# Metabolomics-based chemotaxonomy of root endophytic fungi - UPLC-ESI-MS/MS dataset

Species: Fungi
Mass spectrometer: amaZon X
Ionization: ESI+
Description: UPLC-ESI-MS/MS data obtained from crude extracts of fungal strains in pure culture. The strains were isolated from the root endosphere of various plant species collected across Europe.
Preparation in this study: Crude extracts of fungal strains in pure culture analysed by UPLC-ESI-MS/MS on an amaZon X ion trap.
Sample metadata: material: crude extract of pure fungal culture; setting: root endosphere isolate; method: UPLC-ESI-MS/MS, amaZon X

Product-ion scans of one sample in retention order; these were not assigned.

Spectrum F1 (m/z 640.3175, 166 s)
196.109 100%
527.183 48%
186.181 38%
510.896 27%
214.112 24%
577.961 24%
591.865 22%
527.322 20%
538.022 18%
594.178 18%
598.118 16%
542.212 12%
581.491 12%
427.197 12%
444.053 11%
620.837 11%
375.115 11%
597.807 10%
526.649 10%
623.648 10%
589.151 10%
634.553 10%

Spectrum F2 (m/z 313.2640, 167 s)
257.220 100%
123.144 68%
237.269 55%
296.244 46%
151.054 40%
293.968 38%
173.116 32%
295.132 25%
147.027 21%
117.084 20%
107.053 19%
178.989 18%
177.209 17%
284.993 16%
239.021 16%
207.022 14%
278.189 14%
226.178 13%
294.282 13%
283.303 12%
285.204 10%
161.207 10%

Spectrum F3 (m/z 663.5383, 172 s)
607.338 100%
551.234 96%
552.294 62%
495.138 28%
608.236 28%
496.194 27%
336.062 21%
626.113 14%
608.954 12%
600.180 9%
507.962 8%
632.522 8%
617.959 8%
550.252 8%
613.803 8%
636.178 8%
647.834 7%
549.289 7%
626.928 7%
600.709 6%
367.991 6%
631.429 6%

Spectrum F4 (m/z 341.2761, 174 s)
136.991 100%
322.283 97%
265.070 75%
324.119 66%
322.008 63%
227.803 51%
312.111 50%
299.085 47%
235.212 42%
248.276 39%
301.054 38%
180.053 33%
295.990 33%
324.374 30%
326.211 29%
247.242 29%
145.177 28%
335.928 28%
298.147 28%
285.209 26%
267.177 24%
248.053 21%

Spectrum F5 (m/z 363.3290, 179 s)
303.076 100%
345.053 11%
304.080 11%
325.046 6%
361.397 5%
135.046 5%
236.053 5%
153.178 4%
311.081 4%
171.084 3%
255.169 3%
266.085 3%
336.088 3%
143.053 3%
145.144 2%
151.084 2%
273.084 2%
173.146 2%
160.963 2%
347.085 2%

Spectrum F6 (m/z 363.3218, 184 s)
303.053 100%
304.141 31%
345.231 18%
333.243 16%
213.803 12%
287.053 9%
335.959 7%
328.929 6%
332.866 6%
317.052 6%
346.147 5%

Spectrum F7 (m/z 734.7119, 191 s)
716.087 100%
717.077 35%
454.053 25%
674.111 7%
455.042 7%
656.035 5%
698.084 4%
395.027 4%
718.145 2%
393.176 2%
715.055 2%

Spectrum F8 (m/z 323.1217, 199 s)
215.082 100%
245.137 68%
233.014 48%
263.033 42%
147.038 41%
203.042 40%
305.113 39%
173.104 36%
187.175 26%
216.021 25%
161.116 23%
275.093 21%
141.084 19%
260.930 19%
246.120 18%
276.065 17%
149.180 16%
304.803 15%
171.127 13%
185.139 12%
263.124 12%
197.180 11%

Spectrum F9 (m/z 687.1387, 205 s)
363.054 100%
364.112 17%
347.070 13%
639.765 3%
650.074 3%
449.837 2%
640.932 2%
534.117 2%
348.109 2%
661.103 2%
358.986 2%
651.067 2%

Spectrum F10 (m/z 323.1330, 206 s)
305.083 100%
245.010 75%
215.218 63%
262.928 62%
215.009 53%
186.956 51%
291.190 51%
227.002 48%
177.011 38%
187.948 35%
233.050 35%
275.867 31%
292.115 31%
162.113 30%
133.116 30%
274.804 29%
219.053 28%
279.073 28%
247.022 27%
188.978 27%
231.272 26%
159.084 25%

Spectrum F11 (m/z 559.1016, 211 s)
291.083 100%
292.084 15%
289.107 11%
290.065 3%

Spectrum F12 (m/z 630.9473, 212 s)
363.075 100%
289.070 28%
291.070 20%
364.126 15%
290.184 4%
292.137 2%

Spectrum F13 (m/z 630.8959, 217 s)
363.075 100%
291.103 43%
292.115 16%
364.073 16%
289.082 14%
568.978 4%
290.093 3%
491.835 2%
582.651 2%
566.011 2%
593.264 2%
586.306 2%
347.086 2%
247.151 2%

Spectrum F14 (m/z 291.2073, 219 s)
232.122 100%
117.147 49%
215.035 32%
248.116 28%
273.056 28%
203.155 27%
145.134 25%
254.950 23%
187.067 22%
260.116 22%
183.147 22%
197.209 20%
135.118 20%
233.115 19%
108.133 19%
214.022 17%
105.076 14%
143.085 11%
173.178 11%
274.116 11%
161.021 10%
155.085 9%

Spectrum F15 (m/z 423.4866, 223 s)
157.092 100%
405.937 75%
238.116 40%
379.055 31%
380.984 29%
156.053 28%
403.943 26%
378.138 25%
278.116 24%
404.959 23%
347.023 22%
239.898 21%
324.236 20%
380.147 19%
358.147 19%
365.928 19%
366.864 17%
296.179 17%
310.147 17%
396.834 17%
421.901 17%
413.929 16%

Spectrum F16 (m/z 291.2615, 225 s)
273.060 100%
273.985 53%
232.271 49%
215.028 45%
158.978 38%
181.959 35%
122.959 35%
218.959 35%
133.081 34%
187.085 29%
181.022 26%
131.031 25%
149.991 25%
260.990 21%
203.022 19%
180.022 19%
174.959 19%
271.178 17%
250.204 16%
253.053 13%
158.054 12%
231.022 12%

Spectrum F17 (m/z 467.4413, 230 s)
423.158 100%
448.006 44%
334.023 37%
334.308 36%
335.159 30%
199.115 22%
361.178 18%
405.245 18%
448.156 18%
455.928 16%
362.116 16%
433.022 16%
379.147 15%
356.053 14%
309.991 14%
420.959 14%
273.084 14%
219.835 13%
134.053 12%
403.028 12%
283.991 12%
450.085 12%

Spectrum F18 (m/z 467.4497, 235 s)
423.183 100%
358.057 30%
424.262 29%
395.943 27%
287.915 26%
285.894 23%
361.098 21%
398.991 20%
450.071 19%
274.053 18%
229.043 17%
448.282 16%
451.430 15%
303.272 14%
447.854 14%
334.991 13%
281.837 13%
284.960 12%
241.865 11%
451.064 11%
381.053 11%
230.242 11%

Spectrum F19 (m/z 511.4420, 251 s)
377.147 100%
467.180 97%
494.164 58%
157.042 58%
492.174 39%
493.118 30%
471.971 30%
477.053 25%
468.035 24%
438.081 23%
436.992 22%
305.095 21%
449.223 21%
361.134 21%
450.215 20%
242.022 20%
412.991 19%
423.006 18%
317.083 17%
389.093 17%
475.086 17%
376.903 16%

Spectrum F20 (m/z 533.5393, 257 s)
445.198 100%
489.238 90%
215.082 67%
177.073 52%
295.129 49%
239.136 46%
339.145 46%
251.125 42%
515.167 39%
516.161 38%
221.064 34%
490.193 31%
383.159 31%
283.123 29%
216.098 26%
514.161 25%
189.024 21%
515.424 21%
195.051 21%
275.869 21%
357.093 18%
327.096 17%

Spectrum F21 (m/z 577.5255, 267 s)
533.213 100%
339.181 81%
383.131 69%
489.245 56%
189.074 44%
177.019 44%
327.110 43%
283.054 41%
558.494 39%
401.206 36%
295.092 33%
239.074 33%
559.221 32%
427.179 32%
215.094 27%
533.394 25%
534.206 22%
251.118 21%
221.143 20%
568.492 20%
516.333 20%
303.084 19%

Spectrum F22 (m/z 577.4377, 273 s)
558.117 100%
295.074 96%
239.119 69%
559.162 68%
560.217 68%
533.244 62%
561.189 61%
215.040 58%
221.059 55%
489.211 55%
306.109 50%
305.036 49%
177.185 48%
327.147 46%
283.116 44%
311.151 44%
416.261 43%
339.082 42%
326.183 41%
558.860 40%
513.035 38%
471.072 37%

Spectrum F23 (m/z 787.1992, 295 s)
405.110 100%
766.999 14%
554.109 14%
419.091 12%
723.076 9%
768.105 8%
535.938 8%
722.135 7%
675.867 7%
345.133 7%
770.204 6%
406.027 6%
742.411 5%
492.916 5%
346.003 5%
715.009 5%
389.198 4%
603.567 4%
534.955 4%
404.085 4%
622.837 4%
724.050 4%

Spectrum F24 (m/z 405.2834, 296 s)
345.082 100%
395.133 22%
346.077 14%
303.102 14%
387.160 9%
279.054 5%
255.053 5%
297.023 5%
271.165 4%
280.139 4%
285.142 4%
388.112 4%
259.943 4%
386.115 4%
270.103 3%
344.180 3%
333.115 3%
369.022 3%
262.084 3%
299.866 2%
310.148 2%
343.086 2%

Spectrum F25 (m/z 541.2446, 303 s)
291.093 100%
273.096 45%
522.164 15%
292.098 13%
524.147 13%
275.139 13%
289.114 10%
523.083 8%
274.153 8%
287.050 6%
504.094 4%
276.165 4%
525.283 4%
293.113 4%
505.036 4%
512.199 3%
397.269 3%
482.089 3%
288.061 3%
510.268 3%
429.177 3%
479.990 3%

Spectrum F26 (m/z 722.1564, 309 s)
704.403 100%
705.380 47%
720.392 22%
576.312 17%
706.350 12%
574.310 11%
575.356 6%
702.447 6%
412.345 5%
577.327 4%
414.313 3%
702.216 3%
703.495 3%
558.356 3%
396.264 3%
413.252 2%

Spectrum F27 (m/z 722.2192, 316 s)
704.418 100%
720.377 67%
705.399 46%
576.354 39%
574.330 31%
706.420 20%
702.360 15%
412.349 13%
414.333 11%
575.334 10%
577.349 9%
662.363 7%
703.369 7%
558.318 5%
413.275 5%
659.169 3%
415.354 3%
638.179 2%
396.287 2%
663.259 2%
289.149 2%
559.215 2%

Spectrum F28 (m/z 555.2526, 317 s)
289.075 100%
538.143 30%
291.072 22%
290.067 11%
536.086 11%
430.198 9%
537.246 9%
521.154 8%
287.115 8%
319.869 7%
493.225 7%
518.085 6%
536.930 6%
413.966 6%
511.216 6%
298.804 6%
539.087 6%
433.082 6%
520.103 6%
374.043 6%
439.169 5%
527.035 5%

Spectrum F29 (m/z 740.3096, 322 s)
594.324 100%
720.349 44%
432.327 35%
595.304 33%
721.401 22%
433.301 9%
596.370 8%
414.308 6%
738.398 6%
722.371 5%
675.130 5%
675.980 5%
592.341 4%
730.491 3%
677.106 3%
396.268 3%
721.989 2%
574.145 2%
678.114 2%
491.173 2%
697.758 2%
397.307 2%

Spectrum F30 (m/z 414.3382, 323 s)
412.350 100%
397.180 84%
395.046 65%
379.135 52%
370.299 45%
339.157 44%
321.283 42%
257.029 40%
354.964 40%
398.226 38%
403.994 37%
354.133 34%
343.159 34%
396.303 33%
361.211 33%
277.070 32%
253.126 30%
367.084 29%
371.717 28%
390.679 27%
215.012 26%
399.272 26%

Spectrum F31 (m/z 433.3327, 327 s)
345.067 100%
415.105 25%
373.103 20%
387.972 14%
346.074 13%
387.066 10%
403.303 10%
373.773 10%
245.990 9%
172.147 9%
169.178 8%
353.243 8%
312.099 7%
198.980 7%
324.033 7%
283.050 5%
416.900 5%
274.979 5%
289.084 5%
284.990 5%
416.065 5%
416.309 5%

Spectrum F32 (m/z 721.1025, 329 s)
576.329 100%
704.352 98%
574.323 97%
575.310 44%
412.323 37%
414.280 36%
577.305 24%
705.339 20%
701.168 11%
396.356 10%
413.301 10%
394.243 9%
415.309 8%
702.208 7%
380.132 6%
646.981 6%
395.272 5%
397.268 5%
468.233 4%
686.051 4%
645.142 4%
634.749 3%

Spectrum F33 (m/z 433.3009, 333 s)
415.245 100%
417.195 95%
416.112 86%
345.000 68%
271.004 62%
281.020 56%
332.063 53%
414.069 51%
412.087 48%
345.158 46%
233.048 45%
350.056 42%
409.429 40%
370.915 39%
401.140 38%
303.131 38%
293.084 38%
361.111 33%
386.717 31%
168.022 30%
390.085 29%
343.117 29%

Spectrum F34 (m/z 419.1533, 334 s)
345.050 100%
401.116 66%
285.039 30%
402.129 27%
346.052 19%
257.087 15%
400.120 14%
193.085 10%
357.004 10%
386.053 9%
342.996 9%
339.084 9%
357.311 8%
359.009 8%
378.077 8%
274.081 8%
342.086 8%
383.341 7%
187.158 7%
344.026 7%
409.897 7%
259.084 7%

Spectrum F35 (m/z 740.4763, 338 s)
594.334 100%
432.302 38%
595.311 34%
720.383 29%
721.388 15%
738.354 11%
433.346 10%
414.318 7%
596.393 6%
740.472 5%
722.361 5%
592.314 3%
593.377 3%
723.394 3%

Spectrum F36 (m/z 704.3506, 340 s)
558.305 100%
559.299 40%
396.301 37%
397.299 9%
378.309 6%
560.277 5%
364.267 3%
640.069 2%

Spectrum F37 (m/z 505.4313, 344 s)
387.080 100%
327.018 49%
489.202 17%
388.053 13%
328.104 11%
245.132 8%
405.143 6%
267.046 6%
329.140 2%
389.087 2%
406.153 2%

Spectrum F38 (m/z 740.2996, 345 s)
594.384 100%
720.410 92%
721.427 44%
432.276 35%
738.374 30%
595.342 30%
722.414 19%
726.897 10%
592.348 8%
430.273 8%
723.352 7%
415.367 7%
412.216 7%
622.201 6%
433.275 6%
647.020 5%
738.124 5%
574.238 5%
702.029 5%
472.303 5%
429.412 4%
396.303 4%

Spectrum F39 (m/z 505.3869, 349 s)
387.066 100%
327.096 51%
489.249 51%
388.048 22%
328.090 14%
267.039 8%
245.087 8%
405.131 5%
389.106 4%
490.301 3%
486.043 3%
488.151 3%
403.010 3%
441.173 3%
423.192 2%
403.975 2%

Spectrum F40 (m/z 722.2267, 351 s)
576.311 100%
704.412 69%
414.321 43%
577.322 38%
560.361 37%
720.359 32%
398.333 30%
705.396 27%
578.341 20%
574.319 19%
396.325 18%
378.329 15%
561.384 13%
380.279 11%
618.227 9%
415.314 8%
413.296 7%
379.263 6%
412.382 6%
394.281 6%
340.129 6%
575.340 5%

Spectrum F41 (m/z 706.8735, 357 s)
560.356 100%
561.347 41%
398.350 37%
399.322 11%
562.384 4%
380.239 4%
366.295 2%

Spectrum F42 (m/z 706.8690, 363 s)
560.337 100%
561.342 29%
398.324 27%
380.325 8%
399.303 7%
562.326 5%
366.272 2%

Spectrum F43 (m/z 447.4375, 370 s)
346.133 100%
428.990 56%
389.024 54%
279.022 44%
311.178 37%
345.169 35%
410.803 22%
307.087 21%
430.271 18%
357.147 17%
313.896 16%
398.459 13%
180.927 8%
385.114 8%
234.989 7%
411.112 6%
384.268 5%
246.083 5%
284.049 5%
293.080 4%
387.237 4%

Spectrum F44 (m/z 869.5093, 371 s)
722.403 100%
706.428 94%
398.311 66%
723.402 48%
707.422 47%
399.364 20%
724.431 11%
708.389 10%
380.365 6%
561.293 6%
560.499 4%
254.116 3%
850.524 2%
709.544 2%
400.371 2%
725.327 2%
709.231 2%

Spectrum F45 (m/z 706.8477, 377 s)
560.333 100%
561.303 40%
398.295 34%
399.299 8%
562.319 7%
380.226 3%
366.356 2%
563.313 2%

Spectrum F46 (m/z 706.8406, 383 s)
560.345 100%
561.347 43%
398.321 31%
399.312 9%
562.335 6%
381.285 3%
380.323 2%

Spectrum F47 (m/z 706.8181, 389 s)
560.358 100%
398.314 30%
561.328 30%
562.322 6%
399.332 6%
380.327 4%
704.334 2%
381.340 2%

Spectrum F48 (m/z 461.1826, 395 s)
387.094 100%
327.077 67%
445.241 29%
245.017 16%
388.064 15%
328.082 12%
267.078 10%
443.189 10%
401.213 9%
245.988 5%
441.364 5%
383.142 4%
423.215 4%
389.068 4%
441.102 3%
415.954 3%
444.135 3%
442.270 3%
402.203 3%
415.161 3%
239.048 2%
447.152 2%

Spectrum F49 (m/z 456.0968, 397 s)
305.062 100%
215.090 71%
437.258 48%
185.079 42%
396.267 37%
245.010 33%
305.928 29%
439.241 29%
257.065 24%
439.045 23%
227.119 21%
293.009 20%
436.075 20%
438.275 19%
394.171 17%
186.108 13%
420.993 13%
232.969 12%
215.965 12%
181.177 10%
436.271 10%
426.092 10%

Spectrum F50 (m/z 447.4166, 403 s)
345.065 100%
285.074 47%
346.080 26%
286.048 11%
389.129 4%
347.047 3%
287.027 3%
388.111 2%

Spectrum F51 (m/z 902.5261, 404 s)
538.083 100%
800.188 68%
884.126 55%
801.134 39%
580.058 37%
496.072 33%
818.153 28%
562.066 28%
478.104 25%
520.072 24%
799.260 23%
393.990 19%
842.206 17%
622.096 15%
436.109 15%
884.277 14%
535.993 11%
453.985 11%
740.072 10%
785.743 10%
539.012 10%
782.175 10%

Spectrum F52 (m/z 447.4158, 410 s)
345.073 100%
285.070 43%
346.070 20%
299.110 8%
286.053 7%
389.116 5%
347.138 3%
305.123 2%
431.092 2%

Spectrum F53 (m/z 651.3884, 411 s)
489.113 100%
549.087 86%
387.088 28%
429.131 21%
490.065 19%
550.140 18%
327.133 17%
507.143 8%
407.246 7%
388.040 7%
267.076 5%
408.219 3%
245.204 3%
369.116 3%
491.189 3%
401.053 2%
373.084 2%

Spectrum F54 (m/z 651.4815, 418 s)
549.133 100%
489.127 81%
572.350 80%
387.108 36%
573.326 24%
550.114 21%
429.060 20%
327.065 16%
507.201 12%
548.108 12%
490.145 11%
407.151 9%
618.913 8%
388.126 7%
490.978 5%
551.119 5%
591.156 5%
447.106 5%
632.546 4%
631.097 4%
314.922 4%
405.108 3%

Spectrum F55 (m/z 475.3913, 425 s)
387.093 100%
327.055 77%
245.076 19%
388.090 14%
328.053 12%
267.089 9%
389.066 3%
246.101 3%

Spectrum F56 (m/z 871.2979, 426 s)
447.183 100%
810.206 87%
868.559 73%
869.378 65%
806.017 60%
853.046 51%
718.075 43%
474.986 41%
828.929 36%
807.182 34%
753.225 33%
768.897 33%
707.319 33%
809.880 32%
850.934 32%
754.203 31%
830.210 30%
629.430 30%
776.272 26%
817.053 24%
860.664 24%
609.096 24%

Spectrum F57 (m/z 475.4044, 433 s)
387.063 100%
327.063 75%
388.080 24%
245.084 20%
328.056 14%
267.062 9%
389.099 3%
415.200 3%
199.094 2%
246.135 2%
457.202 2%
345.065 2%

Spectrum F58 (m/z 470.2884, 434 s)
305.071 100%
245.065 67%
185.071 38%
215.053 37%
451.214 27%
257.098 25%
453.251 25%
433.280 22%
227.104 21%
275.070 21%
169.093 20%
435.204 17%
197.043 17%
306.134 14%
452.254 10%
203.118 9%
415.328 9%
363.899 8%
173.107 7%
365.117 7%
345.057 7%
186.113 7%

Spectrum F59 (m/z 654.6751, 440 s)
636.375 100%
637.359 46%
522.316 34%
411.270 26%
635.372 22%
326.170 20%
541.294 19%
439.248 15%
428.316 12%
540.304 11%
523.339 11%
409.189 11%
638.382 9%
327.150 9%
410.243 8%
496.306 7%
281.138 7%
618.342 7%
574.411 6%
394.301 6%
216.089 6%
427.199 5%

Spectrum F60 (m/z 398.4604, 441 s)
396.242 100%
327.227 80%
253.154 55%
157.070 55%
383.299 41%
382.347 25%
388.139 23%
380.309 21%
159.122 21%
328.306 17%
171.151 16%
381.293 15%
183.088 15%
128.090 15%
368.308 14%
156.013 13%
197.139 11%
142.101 11%
154.987 11%
152.001 10%
225.148 10%
169.180 10%

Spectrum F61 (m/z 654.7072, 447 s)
636.390 100%
637.350 41%
522.311 29%
326.172 25%
411.273 25%
409.211 20%
428.299 13%
540.324 13%
523.328 9%
541.321 9%
439.226 8%
410.248 7%
216.097 7%
618.345 6%
329.253 6%
619.375 6%
394.268 6%
340.210 6%
427.285 5%
227.109 5%
311.128 5%
638.375 5%

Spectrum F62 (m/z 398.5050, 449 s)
327.256 100%
157.076 80%
253.087 61%
196.993 60%
383.251 51%
380.218 43%
159.023 39%
382.274 37%
144.984 30%
381.045 30%
143.131 30%
150.090 29%
326.324 28%
211.115 26%
227.101 26%
126.159 24%
351.057 22%
183.117 21%
157.871 21%
225.057 21%
224.065 21%
201.209 20%

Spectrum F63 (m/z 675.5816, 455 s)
631.325 100%
657.328 73%
632.330 48%
585.358 24%
658.374 23%
629.360 15%
613.244 12%
647.310 10%
633.314 10%
639.337 9%
586.323 7%
614.263 7%
603.380 7%
659.338 6%
528.374 5%
648.417 5%
604.304 5%
500.259 4%
630.361 4%
415.349 4%
611.303 4%
493.295 4%
